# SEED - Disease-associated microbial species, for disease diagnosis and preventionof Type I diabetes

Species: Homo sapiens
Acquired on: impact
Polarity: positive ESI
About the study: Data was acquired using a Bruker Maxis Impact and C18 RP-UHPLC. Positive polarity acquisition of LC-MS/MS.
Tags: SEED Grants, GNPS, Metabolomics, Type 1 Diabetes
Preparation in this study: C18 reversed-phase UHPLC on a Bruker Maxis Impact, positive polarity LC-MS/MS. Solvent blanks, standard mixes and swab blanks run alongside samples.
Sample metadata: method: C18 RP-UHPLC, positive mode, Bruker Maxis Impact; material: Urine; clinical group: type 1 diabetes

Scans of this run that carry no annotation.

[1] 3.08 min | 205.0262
m/e	rel_int
84.9605	999
98.9874	502
163.0042	315
116.9973	292
135.0095	207
144.9957	186
174.9873	122
102.9702	119
91.0566	82
153.0187	80
130.0677	79
156.9756	75
184.9694	69
181.0160	65
170.9667	53
138.9953	50
101.9873	50
110.1057	46

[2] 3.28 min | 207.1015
m/e	rel_int
131.0502	999
103.0552	812
84.9599	296
98.9866	180
174.9863	141
144.9925	115
132.0524	93
184.9698	84
135.0063	71
102.9717	58
163.0079	57
104.0586	57
156.9772	52
105.0457	50
116.9984	47
181.0140	45
91.0546	41
153.0200	36
120.9817	33

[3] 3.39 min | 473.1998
m/e	rel_int
165.0922	999
297.1685	385
301.1424	134
166.0966	124
295.1550	100
170.0619	99
298.1736	78
279.1578	76
261.1483	75
295.1931	53
295.1313	42
207.1047	35
177.0593	34
180.1044	33
473.2012	31

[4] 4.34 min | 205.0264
m/e	rel_int
84.9599	999
98.9877	359
116.9977	318
163.0049	218
135.0081	215
102.9710	204
144.9936	160
153.0190	109
122.0967	93
181.0159	78
174.9848	64
170.0824	54
200.0600	54
182.0479	52
117.0728	48
105.0667	46

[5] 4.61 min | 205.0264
m/e	rel_int
84.9602	999
98.9873	370
116.9986	353
163.0043	338
144.9942	287
135.0101	257
102.9713	234
153.0201	141
181.0127	121
174.9887	68
131.0872	53
120.9865	52
138.0535	44
120.9547	43

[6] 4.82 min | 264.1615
m/e	rel_int
120.0820	999
163.0045	501
144.9941	434
84.9606	420
98.9869	380
135.0084	204
116.9990	197
181.0144	193
102.9718	128
166.0876	71
121.0837	68
131.0529	49
101.9862	45
153.0207	40

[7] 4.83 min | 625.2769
m/e	rel_int
622.0294	999
623.0317	239
540.0052	122
583.2537	63
477.9908	51
558.0186	46

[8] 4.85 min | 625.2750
m/e	rel_int
622.0294	999
623.0324	234
540.0078	120
583.2538	64
558.0149	48
477.9909	45
233.0096	32

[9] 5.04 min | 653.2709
m/e	rel_int
453.2272	999
233.0110	439
293.0315	284
435.2190	240
454.2300	234
205.0150	231
251.0209	206
275.0212	194
477.2415	178
495.2537	159
214.9991	127
187.0052	115
491.1925	99
337.1068	83
223.0247	78
593.2426	63
247.0277	61
496.2563	61
436.2222	58
492.1956	51
551.2202	49
177.0209	47

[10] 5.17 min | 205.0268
m/e	rel_int
84.9600	999
98.9872	491
163.0038	279
102.9708	271
116.9978	260
135.0091	183
144.9924	136
153.0194	125
181.0144	93
120.9833	65
174.9882	44
81.9608	38
101.9867	36

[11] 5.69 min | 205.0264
m/e	rel_int
84.9607	999
98.9878	495
116.9983	235
163.0052	214
135.0093	175
102.9703	124
144.9921	124
153.0181	108
181.0154	105
120.9829	73
81.9617	36
170.9645	35

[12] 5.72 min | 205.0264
m/e	rel_int
84.9600	999
98.9874	465
116.9983	400
144.9935	267
102.9712	196
163.0044	195
135.0073	162
153.0188	138
181.0143	79
120.9814	69
174.9785	31

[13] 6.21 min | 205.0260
m/e	rel_int
84.9606	999
98.9875	538
116.9981	439
135.0095	281
163.0042	254
102.9711	233
144.9933	180
181.0122	105
153.0194	61
120.9793	37

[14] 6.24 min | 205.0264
m/e	rel_int
84.9601	999
98.9866	460
116.9977	272
102.9705	235
135.0075	206
163.0058	165
144.9927	127
153.0181	73
181.0125	62
120.9833	37

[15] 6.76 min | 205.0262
m/e	rel_int
84.9605	999
144.9929	430
98.9877	392
163.0033	354
102.9704	279
135.0095	197
153.0206	162
116.9977	153
120.9827	76
181.0109	49

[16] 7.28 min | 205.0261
m/e	rel_int
84.9606	999
98.9870	435
116.9973	302
144.9932	251
163.0040	251
135.0087	249
181.0153	111
153.0209	95
102.9697	93
101.9953	54

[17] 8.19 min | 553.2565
m/e	rel_int
553.2576	999
419.1876	101
551.6277	55

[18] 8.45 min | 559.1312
m/e	rel_int
559.1309	999
240.9184	75
288.9264	64
220.9353	54
330.8880	46
226.9612	40

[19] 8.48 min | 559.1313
m/e	rel_int
559.1319	999
158.9658	52
216.9234	40
400.8394	33
288.9233	32
308.9057	32
360.8545	31
240.9200	28

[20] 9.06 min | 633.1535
m/e	rel_int
633.1496	999
337.1058	790
226.9532	202
158.9644	166
338.1087	138
339.1098	67
520.7734	50
90.9783	48
357.0736	41

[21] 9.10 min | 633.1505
m/e	rel_int
337.1068	999
338.1078	137
226.9535	128
633.1491	106
158.9685	89

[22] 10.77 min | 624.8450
m/e	rel_int
622.0310	999
226.9539	520
216.9238	310
158.9648	276
623.0314	214
540.0090	140
218.9223	85
90.9768	80
352.9047	44
558.0133	43
149.0200	33
477.9902	33
265.9630	32

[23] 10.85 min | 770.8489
m/e	rel_int
226.9528	999
158.9652	151
362.9292	139
430.9149	136
294.9475	39
90.9748	34
216.9234	34
227.9556	33
498.9000	30

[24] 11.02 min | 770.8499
m/e	rel_int
226.9533	999
362.9291	198
158.9653	135
430.9160	114
294.9398	50
227.9586	48
216.9265	35
265.9650	35

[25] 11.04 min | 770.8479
m/e	rel_int
226.9533	999
362.9293	223
158.9660	151
430.9150	125
294.9398	68
129.9877	49
216.9283	42
90.9788	32

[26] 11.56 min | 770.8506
m/e	rel_int
226.9537	999
362.9280	206
158.9667	152
430.9139	146
90.9775	56
294.9390	53
498.9010	43
265.9642	35
227.9556	33

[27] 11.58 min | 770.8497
m/e	rel_int
226.9536	999
362.9292	230
430.9167	144
158.9657	144
294.9411	74
90.9763	72
227.9561	57

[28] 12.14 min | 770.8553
m/e	rel_int
226.9538	999
362.9288	205
158.9649	145
430.9171	110
294.9413	63
90.9780	32
227.9560	32

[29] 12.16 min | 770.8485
m/e	rel_int
226.9534	999
362.9281	287
158.9660	182
430.9158	177
294.9417	79
227.9576	42
90.9767	41
498.9029	37

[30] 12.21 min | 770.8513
m/e	rel_int
226.9536	999
362.9278	244
158.9657	180
430.9154	173
294.9430	78
90.9775	51
227.9554	49

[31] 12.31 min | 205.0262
m/e	rel_int
84.9599	999
98.9870	451
116.9984	313
163.0045	261
102.9713	241
144.9941	223
135.0090	217
181.0142	91
153.0202	79
120.9815	63

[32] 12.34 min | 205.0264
m/e	rel_int
84.9602	999
98.9873	500
116.9983	297
163.0043	247
144.9934	221
135.0083	178
102.9710	169
181.0153	86
120.9827	66
153.0207	59
132.9711	35
81.9604	34
